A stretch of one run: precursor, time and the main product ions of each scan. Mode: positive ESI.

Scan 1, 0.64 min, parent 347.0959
347.0946,999 / 329.1374,31 /
173.0922,31 / 84.0804,30 /
128.0704,26 / 303.1182,20 /
329.1725,19 / 329.0780,19 /
257.1238,18 / 227.1054,17 /
287.1310,16 / 311.1627,16 /
129.1021,15 / 258.1088,15

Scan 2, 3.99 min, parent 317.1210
317.1206,999 / 317.1536,196

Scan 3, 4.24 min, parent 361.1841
361.1476,999 / 361.1826,302

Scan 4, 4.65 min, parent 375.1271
375.1242,999 / 303.1770,17

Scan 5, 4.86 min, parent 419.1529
419.1476,999 / 347.2037,8

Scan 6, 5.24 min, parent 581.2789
581.2719,999 / 291.1332,8 /
199.0505,5

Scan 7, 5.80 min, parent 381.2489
363.1949,999 / 321.2152,464 /
317.2217,277 / 303.2056,246 /
335.2324,244 / 84.0804,238 /
363.2337,145 / 324.8307,110 /
244.1487,107 / 333.1697,103 /
83.9098,101 / 118.1599,95 /
190.9194,94 / 121.1118,91

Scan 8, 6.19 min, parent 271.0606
271.0598,999 / 253.1241,17 /
239.1088,14 / 251.0497,12 /
211.1110,10 / 253.1588,9 /
225.1279,8 / 211.0754,8 /
225.1640,7 / 211.1487,6 /
259.0550,6 / 243.1742,5 /
215.1067,5 / 243.1389,5

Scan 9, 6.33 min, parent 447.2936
447.2944,999 / 447.2190,109

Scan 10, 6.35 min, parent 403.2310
403.2314,999 / 256.1904,24 /
331.2095,8 / 342.1978,6

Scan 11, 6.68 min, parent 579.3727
579.3707,999 / 578.3584,138

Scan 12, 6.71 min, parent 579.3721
579.3705,999 / 578.3583,121

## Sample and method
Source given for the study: environmental samples
Instrument: LTQ Orbitrap Elite
Run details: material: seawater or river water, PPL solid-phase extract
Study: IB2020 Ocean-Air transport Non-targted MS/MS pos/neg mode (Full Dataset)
